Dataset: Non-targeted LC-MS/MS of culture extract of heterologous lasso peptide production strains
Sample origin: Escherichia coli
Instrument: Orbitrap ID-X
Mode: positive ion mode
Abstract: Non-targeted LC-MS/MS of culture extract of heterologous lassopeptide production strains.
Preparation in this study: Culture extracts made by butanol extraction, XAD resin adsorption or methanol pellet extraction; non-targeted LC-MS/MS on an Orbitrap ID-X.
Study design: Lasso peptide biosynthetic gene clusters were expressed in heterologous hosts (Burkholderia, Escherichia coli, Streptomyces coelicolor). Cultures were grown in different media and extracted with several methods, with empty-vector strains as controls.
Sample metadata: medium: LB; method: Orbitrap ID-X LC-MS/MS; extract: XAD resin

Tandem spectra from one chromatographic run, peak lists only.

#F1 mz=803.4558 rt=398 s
{"masses": [473.2756, 376.2240, 217.1341, 245.1291, 279.1713, 120.0810, 360.1921, 342.1816, 213.1603, 267.1711, 126.0552, 98.0602, 114.0916],
 "heights": [100, 13, 10, 8, 7, 6, 5, 4, 3, 3, 3, 2, 2]}

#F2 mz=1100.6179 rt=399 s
{"masses": [474.2798, 473.2772, 358.1987, 475.2821, 940.5143, 227.1028, 583.3252, 217.1337, 594.3266, 199.1078, 941.5174, 245.1286, 342.1819, 183.1491, 120.0806, 337.2243, 638.3511, 230.1140],
 "heights": [100, 80, 59, 51, 46, 40, 37, 34, 30, 29, 28, 27, 25, 24, 24, 23, 19, 19]}

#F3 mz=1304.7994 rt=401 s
{"masses": [473.2761, 832.5284, 325.1875, 226.1189, 1304.7910, 424.2567, 896.5234, 620.3769, 521.3087, 376.2242, 733.4604, 169.1334, 1092.6421, 217.1337, 523.3242, 636.4080, 245.1288, 396.2618],
 "heights": [100, 51, 45, 43, 29, 28, 17, 14, 12, 12, 12, 11, 11, 9, 9, 9, 8, 7]}

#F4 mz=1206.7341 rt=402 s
{"masses": [473.2751, 734.4630, 1206.7169, 474.2784, 212.1022, 733.4597, 183.1483, 211.1433, 422.2397, 310.2121, 325.1862, 635.3936, 634.3923, 521.3079, 583.3242, 620.3741, 229.1538, 621.3783],
 "heights": [100, 80, 67, 65, 55, 54, 43, 29, 28, 28, 28, 26, 25, 23, 21, 20, 20, 19]}

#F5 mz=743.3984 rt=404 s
{"masses": [473.2854, 217.1376, 376.2312, 120.0827, 245.1333, 279.1763, 342.1880, 360.1990, 368.1893, 98.0615, 229.1591, 314.1927, 126.0570, 473.2031, 195.1163, 263.1443, 473.1661, 183.1525],
 "heights": [100, 19, 18, 14, 13, 10, 9, 7, 6, 6, 6, 5, 5, 4, 4, 3, 3, 3]}

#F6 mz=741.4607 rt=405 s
{"masses": [229.1590, 231.1284, 259.1239, 183.1525, 356.1784, 211.1479, 439.3003, 86.0977, 229.1310, 244.1345, 164.0480, 275.1191, 116.0724, 120.0824, 217.1373, 230.1187, 89.0610, 473.2849],
 "heights": [100, 48, 34, 24, 14, 9, 7, 6, 6, 5, 4, 4, 3, 3, 3, 3, 3, 2]}

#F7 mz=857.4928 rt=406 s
{"masses": [473.2749, 376.2235, 217.1338, 245.1289, 120.0809, 279.1710, 258.1605, 572.3429, 360.1918, 342.1812, 286.1558, 857.4825, 229.1551, 98.0601, 126.0551, 159.0918, 241.1337, 263.1394],
 "heights": [100, 15, 12, 10, 8, 8, 7, 7, 6, 5, 4, 4, 4, 3, 3, 3, 2, 2]}

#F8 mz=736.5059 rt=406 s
{"masses": [89.0610, 133.0880, 147.1039, 103.0769, 101.0612, 87.0453, 191.1312, 177.1153, 205.1471, 623.3286, 235.1583, 249.1746, 129.0930, 131.0724, 229.1587, 145.0882, 161.1198, 183.1523],
 "heights": [100, 49, 24, 20, 16, 16, 8, 6, 4, 3, 3, 3, 3, 3, 3, 2, 2, 2]}

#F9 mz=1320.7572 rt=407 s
{"masses": [473.2763, 848.4866, 212.1031, 183.1492, 422.2412, 735.4036, 521.3087, 211.1443, 310.2131, 376.2243, 217.1338, 749.4187, 620.3744, 245.1287, 309.1561, 572.3454, 229.1550, 524.3079],
 "heights": [100, 36, 32, 15, 14, 12, 12, 11, 11, 10, 10, 8, 7, 7, 7, 7, 6, 6]}

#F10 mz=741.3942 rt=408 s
{"masses": [229.1605, 231.1300, 259.1256, 183.1537, 356.1809, 229.1321, 439.3035, 211.1495, 275.1214, 231.1010, 164.0494, 229.1196, 259.0914, 400.1725, 229.1887, 469.2687, 183.1333],
 "heights": [100, 51, 36, 20, 16, 9, 9, 9, 5, 5, 4, 4, 3, 3, 3, 2, 2]}

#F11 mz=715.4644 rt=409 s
{"masses": [474.2917, 89.0616, 133.0889, 473.2885, 87.0459, 217.1393, 177.1164, 377.2373, 89.0547, 376.2337, 120.0835, 245.1348, 573.3638, 279.1786, 115.0890, 98.0621, 218.1424, 229.1602],
 "heights": [100, 86, 59, 46, 24, 18, 16, 14, 13, 12, 11, 11, 9, 8, 7, 7, 7, 6]}

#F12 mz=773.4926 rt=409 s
{"masses": [222.1239, 229.1550, 335.2082, 194.1288, 439.2923, 110.0712, 773.4902, 545.3446, 432.2616, 183.1494, 552.3762, 211.1443, 324.2285, 517.3497, 398.1358, 164.0818, 342.2393, 317.1978],
 "heights": [100, 99, 53, 36, 27, 26, 22, 21, 13, 12, 9, 9, 5, 4, 4, 3, 3, 3]}

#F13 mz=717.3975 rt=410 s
{"masses": [245.1332, 217.1376, 229.1591, 489.2590, 461.2641, 160.1149, 342.1879, 167.1208, 314.1929, 473.2852, 89.0610, 570.3412, 195.1163, 245.1026, 133.0879, 217.1116, 120.0827, 245.0889],
 "heights": [100, 76, 59, 51, 48, 31, 22, 15, 11, 7, 7, 7, 6, 5, 4, 4, 3, 3]}

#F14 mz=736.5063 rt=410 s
{"masses": [89.0611, 133.0881, 87.0454, 147.1041, 103.0770, 101.0613, 177.1154, 191.1314, 235.1586, 131.0725, 129.0930, 229.1590, 183.1527, 293.2020],
 "heights": [100, 56, 16, 15, 13, 12, 8, 6, 3, 3, 3, 2, 2, 2]}

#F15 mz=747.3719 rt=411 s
{"masses": [245.1180, 259.1488, 231.1535, 160.1148, 489.2438, 217.1376, 503.2751, 356.2038, 132.0829, 475.2800, 245.0864, 392.1898, 229.1590, 259.1155, 245.0738, 120.0828, 231.1251, 259.1014],
 "heights": [100, 72, 47, 29, 25, 18, 18, 12, 11, 7, 5, 4, 4, 4, 3, 3, 2, 2]}

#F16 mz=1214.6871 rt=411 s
{"masses": [473.2765, 211.1442, 310.2133, 376.2245, 183.1493, 724.4062, 742.4171, 217.1339, 572.3452, 245.1289, 342.1835, 279.1711, 120.0806, 409.2824, 360.1924, 593.3671, 643.3489, 706.3955],
 "heights": [100, 12, 12, 11, 11, 10, 10, 8, 6, 6, 6, 5, 5, 5, 4, 4, 4, 3]}

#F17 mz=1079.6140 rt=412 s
{"masses": [473.2755, 409.2090, 508.2761, 376.2237, 169.1335, 217.1337, 381.2142, 245.1288, 279.1710, 120.0807, 360.1919, 607.3450, 342.1814, 572.3448, 292.1297, 310.1402, 480.2816, 197.1285],
 "heights": [100, 13, 12, 11, 9, 9, 7, 7, 6, 5, 5, 4, 4, 3, 3, 3, 3, 2]}

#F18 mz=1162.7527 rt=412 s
{"masses": [133.0869, 177.1138, 473.2820, 131.0713, 175.0981, 221.1407, 147.1029, 129.0919, 229.1573, 191.1296, 474.2846, 117.0919, 127.0762, 183.1507, 235.1566, 283.1793, 244.1313, 1145.7040],
 "heights": [100, 25, 10, 8, 7, 6, 5, 5, 5, 5, 4, 4, 3, 3, 3, 3, 3, 3]}

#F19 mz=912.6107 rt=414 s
{"masses": [133.0856, 147.1013, 101.0593, 177.1122, 103.0749, 191.1280, 912.6187, 235.1547, 129.0907, 131.0700, 245.1143, 229.1552, 205.1438, 175.0966, 249.1704, 225.1968, 145.0857, 337.2245],
 "heights": [100, 35, 22, 20, 20, 15, 13, 7, 6, 6, 5, 5, 5, 5, 4, 4, 4, 4]}

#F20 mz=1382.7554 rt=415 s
{"masses": [1382.7488, 226.1553, 473.2765, 668.4132, 910.4850, 424.2933, 811.4165, 217.1338, 129.1021, 793.4064, 325.2241, 340.1329, 245.1287, 355.2344, 376.2245, 783.4208, 307.2135, 487.2014],
 "heights": [100, 46, 28, 24, 20, 18, 18, 18, 13, 9, 9, 9, 7, 6, 6, 5, 4, 4]}

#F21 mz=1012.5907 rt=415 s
{"masses": [473.2768, 342.1849, 1012.5876, 540.3223, 310.2135, 441.2545, 376.2246, 211.1445, 217.1340, 409.2824, 183.1494, 413.2597, 245.1290, 279.1712, 360.1926, 120.0807, 572.3454, 512.3275],
 "heights": [100, 24, 17, 15, 15, 13, 13, 11, 10, 9, 8, 8, 7, 6, 6, 6, 5, 5]}

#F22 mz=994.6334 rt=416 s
{"masses": [473.2763, 310.2131, 211.1442, 994.6303, 522.3651, 183.1492, 423.2976, 409.2823, 376.2241, 324.2286, 217.1338, 245.1287, 395.3033, 494.3703, 279.1708, 120.0806, 360.1924, 572.3455],
 "heights": [100, 24, 22, 22, 19, 17, 15, 14, 11, 10, 8, 8, 7, 6, 6, 6, 5, 5]}

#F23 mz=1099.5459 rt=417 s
{"masses": [594.3226, 337.2232, 365.2178, 183.1491, 230.1136, 155.0814, 359.1598, 252.1342, 1083.5408, 240.1707, 506.2274, 127.0865, 577.2955, 229.1548, 440.2503, 583.3229, 660.3007, 213.0872],
 "heights": [100, 86, 73, 44, 38, 28, 18, 17, 11, 9, 7, 6, 6, 5, 4, 4, 4, 4]}

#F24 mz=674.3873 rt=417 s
{"masses": [244.1296, 235.1447, 440.2512, 147.0765, 207.1496, 475.2816, 476.2844, 229.1554, 139.0867, 227.1032, 179.1545, 169.1339, 130.0500, 474.2797, 120.0808, 116.0707, 89.0597, 86.0964],
 "heights": [100, 48, 18, 13, 9, 7, 7, 6, 5, 4, 4, 4, 3, 3, 3, 2, 2, 2]}

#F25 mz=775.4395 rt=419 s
{"masses": [473.2760, 275.1763, 176.1074, 376.2245, 217.1341, 245.1292, 120.0809, 279.1713, 303.1711, 360.1924, 229.1553, 342.1818, 126.0552, 98.0601, 263.1397, 183.1496, 195.1132],
 "heights": [100, 22, 17, 15, 13, 10, 8, 8, 7, 7, 6, 4, 3, 3, 2, 2, 2]}

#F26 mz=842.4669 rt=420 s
{"masses": [344.1822, 227.1030, 588.3040, 217.1340, 199.1079, 659.3405, 473.2768, 229.1552, 229.1186, 245.1289, 120.0807, 341.1618, 467.2135, 491.2505, 614.2803, 466.2091, 342.1680, 326.1716],
 "heights": [100, 43, 35, 26, 24, 17, 17, 16, 15, 13, 11, 10, 9, 8, 8, 8, 7, 6]}

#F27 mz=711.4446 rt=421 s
{"masses": [473.2856, 211.1846, 376.2314, 217.1378, 112.1139, 245.1334, 120.0828, 279.1763, 239.1803, 360.1992, 98.0616, 473.2030, 342.1882, 126.0570, 473.1664, 263.1442, 195.1164],
 "heights": [100, 24, 16, 13, 12, 10, 9, 9, 7, 7, 5, 4, 4, 4, 3, 2, 2]}

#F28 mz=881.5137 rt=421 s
{"masses": [473.2777, 376.2252, 217.1342, 245.1293, 120.0808, 342.1826, 279.1716, 360.1930, 572.3472, 211.1447, 229.1554, 409.2468, 183.1497, 310.1770, 98.0600, 310.2145, 195.1133, 556.3188],
 "heights": [100, 13, 10, 8, 7, 7, 7, 5, 4, 3, 3, 3, 3, 3, 3, 3, 3, 2]}

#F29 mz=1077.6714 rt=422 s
{"masses": [473.2762, 605.4024, 506.3337, 407.2666, 211.1446, 379.2718, 183.1496, 376.2244, 478.3387, 217.1341, 308.1978, 245.1290, 279.1713, 572.3453, 120.0810, 169.1339, 126.1278, 360.1924],
 "heights": [100, 64, 59, 50, 31, 20, 13, 11, 10, 8, 7, 7, 6, 5, 5, 5, 5, 5]}

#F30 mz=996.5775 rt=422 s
{"masses": [473.2758, 326.1716, 425.2405, 376.2243, 217.1339, 227.1030, 245.1289, 120.0808, 279.1712, 474.2794, 360.1921, 298.1772, 572.3441, 342.1815, 524.3067, 199.1080, 209.0924, 475.2817],
 "heights": [100, 21, 17, 12, 11, 10, 8, 7, 7, 7, 6, 6, 4, 4, 4, 4, 4, 3]}

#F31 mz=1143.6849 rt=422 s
{"masses": [473.2770, 310.2135, 211.1444, 572.3458, 183.1494, 671.4139, 376.2246, 409.2827, 217.1340, 360.1926, 245.1290, 1143.6792, 279.1711, 120.0807, 263.1395, 235.1448, 881.5497, 381.2877],
 "heights": [100, 23, 21, 19, 16, 15, 11, 9, 8, 7, 6, 6, 5, 5, 5, 4, 4, 4]}

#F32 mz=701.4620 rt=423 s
{"masses": [89.0616, 475.2945, 133.0890, 474.2918, 87.0459, 89.0546, 473.2889, 177.1165, 120.0835, 377.2361, 217.1392, 218.1425, 229.1606, 90.0650, 378.2396, 134.0924, 133.0763, 245.1349],
 "heights": [100, 56, 53, 39, 23, 17, 17, 14, 12, 11, 11, 9, 9, 9, 8, 8, 7, 6]}

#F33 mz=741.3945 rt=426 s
{"masses": [229.1591, 275.1197, 303.1151, 400.1703, 183.1526, 211.1482, 439.3008, 331.1872, 229.1310, 231.1287, 473.2856, 234.1323, 513.2563, 275.0831, 229.1195, 208.0392, 86.0977, 244.1338],
 "heights": [100, 61, 34, 32, 27, 12, 10, 7, 5, 5, 5, 5, 4, 3, 3, 3, 3, 2]}

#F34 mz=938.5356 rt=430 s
{"masses": [473.2779, 367.1993, 268.1303, 376.2253, 217.1343, 240.1352, 245.1295, 120.0809, 279.1718, 360.1928, 342.1827, 229.1554, 466.2675, 572.3475, 183.1498, 325.1308, 98.0600, 126.0550],
 "heights": [100, 15, 15, 13, 11, 10, 8, 7, 6, 5, 4, 4, 4, 4, 3, 3, 3, 2]}

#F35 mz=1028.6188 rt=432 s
{"masses": [473.2758, 1028.6141, 217.1338, 556.3495, 310.2131, 245.1288, 457.2815, 376.2240, 183.1493, 211.1442, 358.2127, 120.0807, 409.2818, 528.3543, 429.2869, 279.1710, 360.1922, 572.3447],
 "heights": [100, 21, 18, 17, 16, 16, 15, 12, 12, 11, 9, 8, 8, 7, 7, 7, 5, 5]}

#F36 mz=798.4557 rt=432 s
{"masses": [298.1920, 473.2759, 199.1231, 326.1868, 798.4535, 376.2242, 217.1339, 245.1288, 279.1710, 360.1922, 120.0807, 342.1815, 98.0599, 229.1551, 681.3956, 126.0548, 195.1128, 263.1394],
 "heights": [100, 90, 49, 26, 20, 14, 12, 10, 8, 7, 6, 3, 3, 3, 3, 2, 2, 2]}

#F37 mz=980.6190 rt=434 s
{"masses": [473.2754, 409.2817, 310.2130, 508.3487, 211.1443, 376.2238, 217.1339, 245.1289, 279.1710, 120.0808, 183.1494, 572.3439, 360.1920, 342.1815, 282.2183, 381.2870, 98.0600],
 "heights": [100, 33, 31, 20, 17, 11, 9, 7, 6, 6, 5, 5, 5, 4, 3, 3, 2]}

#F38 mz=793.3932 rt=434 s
{"masses": [372.1710, 220.1124, 255.1132, 400.1663, 227.1183, 283.1084, 229.1551, 380.1613, 125.0710, 280.1091, 130.0657, 275.1188, 511.2549],
 "heights": [100, 94, 90, 57, 45, 39, 23, 14, 5, 3, 3, 2, 2]}

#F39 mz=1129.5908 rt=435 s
{"masses": [688.3300, 226.1190, 801.4135, 221.0924, 446.2044, 559.2886, 193.0974, 468.2458, 339.2033, 900.4822, 230.1140, 318.1455, 115.0865, 335.1721, 581.3304, 451.2199, 1084.5525, 198.1237],
 "heights": [100, 79, 70, 65, 63, 63, 43, 42, 17, 15, 14, 12, 10, 10, 8, 7, 7, 5]}

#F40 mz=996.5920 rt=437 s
{"masses": [473.2763, 867.5322, 296.1978, 197.1288, 376.2243, 169.1338, 217.1340, 245.1290, 395.2663, 360.1923, 572.3447, 279.1712, 120.0808, 342.1815, 492.3186, 367.2708, 393.2508, 126.0549],
 "heights": [100, 41, 20, 16, 13, 12, 7, 7, 6, 6, 5, 5, 4, 4, 4, 3, 3, 2]}

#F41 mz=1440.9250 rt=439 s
{"masses": [133.0869, 177.1137, 1440.9269, 131.0712, 175.0980, 147.1027, 229.1567, 129.0920, 221.1407, 473.2815, 191.1297, 235.1565, 283.1796, 323.2104, 127.0764, 239.1511, 173.1185, 244.1318],
 "heights": [100, 26, 26, 9, 7, 7, 7, 6, 5, 5, 4, 3, 3, 3, 3, 3, 3, 3]}

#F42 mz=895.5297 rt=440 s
{"masses": [473.2747, 197.1286, 324.1919, 376.2232, 217.1338, 225.1236, 245.1287, 279.1707, 120.0808, 360.1913, 342.1809, 423.2599, 126.0550, 572.3430, 98.0601, 296.1973, 229.1551, 263.1392],
 "heights": [100, 15, 15, 13, 11, 10, 8, 7, 6, 6, 5, 5, 4, 4, 4, 3, 3, 2]}

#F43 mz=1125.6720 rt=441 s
{"masses": [473.2776, 653.4044, 1125.6697, 245.1292, 310.2139, 183.1496, 211.1445, 217.1342, 554.3361, 455.2669, 342.1823, 409.2834, 376.2254, 120.0807, 229.1554, 279.1716, 625.4095, 360.1923],
 "heights": [100, 43, 35, 31, 30, 30, 25, 25, 22, 17, 14, 12, 11, 10, 7, 6, 6, 5]}

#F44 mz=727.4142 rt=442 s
{"masses": [229.1550, 261.1348, 289.1302, 386.1831, 439.2920, 183.1495, 499.2659, 89.0597, 211.1445, 194.0562, 473.2755, 133.0860, 103.0390, 271.1084, 243.1137, 86.0964, 87.0441, 116.0706],
 "heights": [100, 98, 63, 22, 17, 15, 8, 7, 6, 6, 5, 4, 4, 4, 4, 3, 2, 2]}

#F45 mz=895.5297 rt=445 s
{"masses": [473.2753, 376.2236, 217.1338, 245.1288, 342.1813, 120.0808, 279.1710, 360.1919, 572.3442, 324.1921, 423.2606, 98.0600, 126.0549],
 "heights": [100, 13, 10, 8, 8, 7, 6, 5, 4, 3, 3, 3, 2]}

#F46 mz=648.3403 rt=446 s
{"masses": [229.1551, 217.1339, 273.1240, 392.1977, 89.0597, 420.1922, 183.1495, 133.0861, 103.0390, 245.1292, 473.2750, 87.0440],
 "heights": [100, 40, 27, 11, 6, 5, 4, 4, 3, 3, 2, 2]}

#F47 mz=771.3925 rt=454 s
{"masses": [245.1131, 217.1335, 489.2333, 380.2183, 89.0595, 229.1548, 392.1825, 133.0857, 473.2748],
 "heights": [100, 16, 16, 12, 4, 3, 3, 3, 2]}

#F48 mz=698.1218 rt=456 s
{"masses": [89.0610, 133.0881, 87.0453, 177.1152, 102.0690, 101.0612, 90.0644, 124.0826, 255.1174, 117.0928, 134.0913, 131.0724, 129.0929, 283.1138, 221.1421, 175.0996, 85.0660, 256.1209],
 "heights": [100, 59, 33, 16, 9, 7, 6, 5, 5, 5, 5, 5, 5, 4, 4, 4, 3, 3]}

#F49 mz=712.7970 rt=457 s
{"masses": [89.0609, 133.0880, 87.0453, 177.1152, 102.0690, 229.1588, 117.0927, 124.0826, 101.0611, 221.1423, 131.0723, 338.1200, 147.0788, 134.0914, 129.0929, 146.0957, 130.0518, 474.2876],
 "heights": [100, 58, 36, 20, 10, 9, 7, 6, 6, 6, 5, 5, 5, 4, 4, 4, 4, 3]}

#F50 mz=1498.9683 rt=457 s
{"masses": [133.0869, 177.1137, 1498.9739, 147.1028, 131.0713, 129.0920, 175.0981, 221.1417, 191.1292, 229.1566, 127.0764, 235.1560, 283.1786, 183.1511, 239.1514, 473.2772, 265.1668, 323.2086],
 "heights": [100, 27, 25, 8, 8, 8, 6, 6, 6, 5, 4, 4, 3, 3, 3, 3, 2, 2]}

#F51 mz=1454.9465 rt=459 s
{"masses": [133.0869, 177.1137, 1454.9418, 131.0713, 175.0984, 147.1028, 129.0918, 221.1405, 229.1569, 191.1296, 283.1786, 127.0759, 173.1185, 337.2249, 327.2053, 323.2108, 183.1504, 367.2313],
 "heights": [100, 25, 22, 9, 8, 7, 7, 6, 5, 4, 4, 3, 3, 3, 3, 3, 2, 2]}

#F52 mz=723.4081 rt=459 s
{"masses": [255.1195, 283.1153, 380.1712, 493.2574, 227.1239, 89.0616, 465.2620, 255.0859, 283.0765, 86.0983, 133.0889, 380.1106, 183.1538, 231.1764, 229.1608, 87.0459, 255.0711, 103.0412],
 "heights": [100, 89, 75, 23, 16, 10, 10, 9, 7, 7, 5, 5, 5, 4, 4, 3, 3, 3]}

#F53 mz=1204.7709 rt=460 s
{"masses": [473.2776, 1204.7700, 732.5051, 211.1442, 310.2135, 183.1492, 619.4209, 633.4362, 520.3517, 421.2834, 409.2832, 376.2250, 217.1338, 522.3664, 324.2291, 605.4413, 423.2988, 704.5111],
 "heights": [100, 70, 54, 46, 39, 37, 19, 18, 17, 16, 16, 14, 11, 9, 9, 8, 8, 8]}

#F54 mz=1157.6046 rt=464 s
{"masses": [229.1550, 530.2964, 372.1710, 255.1130, 220.1123, 400.1664, 227.1181, 283.1083, 127.0866, 376.2239, 302.1505, 380.1617, 155.0814, 120.0807, 183.1494, 1157.5914, 217.1338, 399.2041],
 "heights": [100, 49, 35, 34, 31, 24, 17, 15, 11, 8, 7, 6, 6, 4, 4, 3, 3, 3]}

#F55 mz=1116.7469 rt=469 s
{"masses": [133.0858, 229.1551, 147.1014, 177.1122, 191.1279, 437.1468, 129.0908, 632.2200, 888.3648, 473.2777, 183.1495, 235.1545, 131.0701, 217.1339, 355.1313, 485.1519, 354.1094, 812.3636],
 "heights": [100, 46, 29, 18, 12, 8, 7, 7, 6, 6, 6, 6, 6, 5, 5, 5, 4, 4]}

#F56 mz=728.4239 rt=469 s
{"masses": [473.2856, 376.2314, 217.1378, 120.0828, 245.1334, 228.1640, 279.1764, 192.1419, 360.1993, 98.0616, 342.1882, 256.1594, 126.0570, 473.2030, 89.0611, 195.1165, 229.1591, 353.2142],
 "heights": [100, 17, 15, 12, 11, 11, 9, 7, 7, 6, 6, 5, 4, 4, 3, 3, 3, 3]}

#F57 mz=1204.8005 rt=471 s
{"masses": [133.0869, 177.1137, 147.1027, 191.1295, 229.1572, 129.0919, 175.0978, 235.1559, 131.0711, 221.1404, 473.2802, 127.0762, 337.2257, 279.1836, 117.0919, 189.1139, 283.1768, 131.1080],
 "heights": [100, 20, 19, 10, 8, 7, 6, 6, 5, 4, 4, 3, 3, 3, 3, 3, 3, 3]}

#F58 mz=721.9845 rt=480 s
{"masses": [89.0610, 133.0881, 87.0454, 177.1153, 102.0691, 101.0612, 129.0930, 117.0928, 124.0826, 87.0636, 131.0724, 85.0661, 147.1040, 103.0768, 221.1425, 146.0960, 134.0914, 191.1310],
 "heights": [100, 60, 35, 20, 10, 8, 7, 6, 6, 5, 5, 5, 5, 4, 4, 4, 4, 4]}

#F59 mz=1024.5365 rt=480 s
{"masses": [295.1658, 539.2863, 392.2191, 583.3245, 652.3707, 511.2914, 314.1867, 245.1136, 455.2661, 342.1813, 355.1614, 217.1336, 486.2702, 427.2716, 120.0805, 373.1726, 148.0602, 472.2925],
 "heights": [100, 90, 66, 52, 51, 37, 36, 30, 17, 17, 16, 11, 10, 9, 8, 8, 7, 6]}

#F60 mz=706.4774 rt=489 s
{"masses": [89.0610, 133.0880, 87.0453, 177.1152, 101.0612, 147.1039, 103.0405, 103.0769, 129.0930, 191.1312, 131.0723, 87.0635, 85.0660, 117.0928, 235.1583, 102.0690, 173.1202, 221.1422],
 "heights": [100, 56, 30, 13, 13, 9, 7, 7, 6, 6, 4, 4, 4, 4, 3, 3, 3, 2]}

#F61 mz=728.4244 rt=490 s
{"masses": [473.2853, 89.0610, 228.1639, 133.0881, 376.2311, 217.1376, 120.0827, 87.0454, 245.1332, 256.1592, 279.1765, 360.1989, 342.1880, 353.2144, 177.1153, 98.0615, 101.0613, 473.2032],
 "heights": [100, 36, 22, 20, 15, 14, 12, 11, 10, 9, 9, 7, 7, 6, 5, 5, 5, 4]}

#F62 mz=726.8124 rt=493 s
{"masses": [89.0610, 133.0880, 87.0453, 177.1153, 102.0690, 101.0612, 129.0930, 124.0826, 117.0928, 85.0660, 109.0769, 131.0724, 90.0644, 147.1039, 127.0774, 221.1426, 103.0770, 134.0913],
 "heights": [100, 58, 38, 19, 11, 10, 9, 6, 5, 5, 5, 5, 4, 4, 4, 4, 3, 3]}

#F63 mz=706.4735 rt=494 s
{"masses": [89.0609, 133.0880, 87.0453, 177.1152, 101.0611, 102.0691, 147.1038, 129.0930, 85.0660, 191.1311, 103.0769, 87.0635, 131.0722, 117.0927, 124.0824, 221.1421, 131.0904, 109.0769],
 "heights": [100, 56, 34, 16, 11, 7, 7, 6, 5, 5, 5, 5, 4, 4, 4, 3, 3, 3]}

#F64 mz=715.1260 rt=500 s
{"masses": [89.0615, 133.0888, 87.0458, 177.1162, 89.0546, 102.0697, 133.0762, 124.0834, 101.0618, 129.0939, 117.0936, 87.0391, 221.1443, 90.0649, 131.0730, 134.0922, 146.0970, 175.1002],
 "heights": [100, 62, 38, 20, 16, 14, 8, 7, 7, 7, 6, 6, 5, 5, 5, 5, 4, 3]}

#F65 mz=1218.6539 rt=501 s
{"masses": [1218.6650, 1105.5682, 718.3911, 133.0863, 958.5015, 619.3226, 1059.5636, 790.4428, 177.1127, 861.4471, 229.1558, 520.2556, 580.3152, 903.5380, 473.2795, 495.2583, 746.3875, 147.1022],
 "heights": [100, 20, 9, 8, 8, 2, 2, 2, 2, 1, 1, 1, 1, 1, 1, 1, 1, 1]}

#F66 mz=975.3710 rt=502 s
{"masses": [229.1549, 475.1079, 600.1569, 747.2250, 284.1039, 329.0596, 256.1083, 572.1611, 120.0805, 133.0856, 431.1730, 473.2776, 183.1491, 217.1336, 403.1780, 376.2243, 582.1476, 244.1292],
 "heights": [100, 98, 96, 38, 35, 35, 34, 28, 25, 24, 23, 14, 12, 12, 11, 10, 10, 9]}

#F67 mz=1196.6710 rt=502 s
{"masses": [473.2752, 474.2783, 133.0856, 183.1487, 413.1819, 626.3363, 120.0804, 310.2123, 211.1439, 625.3333, 217.1333, 376.2228, 526.2646, 229.1545, 245.1283, 527.2680, 414.1860, 725.4055],
 "heights": [100, 70, 28, 24, 19, 18, 17, 17, 16, 16, 14, 14, 14, 12, 12, 11, 8, 8]}

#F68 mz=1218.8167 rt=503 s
{"masses": [133.0852, 1105.5580, 229.1536, 177.1113, 718.3861, 958.5033, 473.2733, 496.2595, 147.1010, 326.2042, 184.9175, 261.0395, 317.9451, 129.0905, 131.0694, 183.1480, 129.9077, 116.0868],
 "heights": [100, 43, 34, 21, 21, 19, 14, 12, 10, 9, 8, 8, 8, 7, 7, 6, 6, 5]}

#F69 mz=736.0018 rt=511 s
{"masses": [89.0611, 133.0882, 87.0454, 177.1154, 101.0613, 147.1040, 129.0931, 103.0770, 102.0691, 90.0644, 134.0914, 85.0660, 103.0403, 191.1317, 131.0723, 173.1202, 117.0930, 235.1583],
 "heights": [100, 58, 32, 14, 12, 8, 8, 6, 5, 5, 4, 4, 3, 3, 3, 3, 3, 3]}

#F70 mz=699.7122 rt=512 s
{"masses": [89.0616, 133.0889, 87.0459, 177.1165, 89.0546, 102.0697, 101.0619, 133.0763, 124.0835, 87.0392, 129.0939, 117.0936, 85.0666, 131.0733, 147.1049, 221.1442, 109.0778, 146.0971],
 "heights": [100, 60, 37, 19, 16, 12, 9, 8, 6, 6, 6, 6, 5, 5, 4, 4, 4, 4]}

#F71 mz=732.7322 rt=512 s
{"masses": [89.0609, 133.0880, 87.0453, 177.1152, 102.0690, 101.0612, 129.0929, 124.0825, 117.0927, 85.0660, 131.0724, 90.0643, 147.1039, 221.1424, 109.0769, 146.0960, 173.1203, 131.0905],
 "heights": [100, 56, 40, 20, 12, 10, 7, 7, 6, 5, 5, 4, 4, 4, 4, 4, 4, 4]}

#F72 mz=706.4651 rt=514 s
{"masses": [89.0609, 133.0879, 87.0452, 177.1151, 101.0611, 102.0690, 129.0929, 85.0659, 109.0769, 117.0927, 147.1038, 191.1310, 124.0825, 131.0722, 87.0634, 103.0769, 131.0904, 173.1201],
 "heights": [100, 57, 36, 18, 13, 9, 8, 6, 6, 5, 5, 5, 5, 5, 5, 4, 4, 4]}

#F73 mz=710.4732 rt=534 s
{"masses": [89.0616, 133.0889, 87.0459, 177.1164, 89.0546, 101.0619, 129.0939, 102.0698, 147.1050, 87.0640, 87.0392, 85.0666, 117.0936, 191.1324, 103.0775, 90.0650, 131.0733, 109.0778],
 "heights": [100, 57, 37, 19, 16, 14, 8, 7, 7, 7, 6, 6, 6, 6, 5, 5, 4, 4]}

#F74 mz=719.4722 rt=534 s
{"masses": [89.0615, 133.0889, 87.0459, 89.0546, 101.0619, 177.1164, 102.0697, 129.0939, 133.0763, 147.1049, 87.0391, 85.0666, 87.0641, 103.0775, 117.0936, 191.1324, 109.0778, 90.0650],
 "heights": [100, 52, 36, 16, 14, 13, 7, 7, 7, 6, 6, 5, 5, 5, 4, 4, 4, 4]}
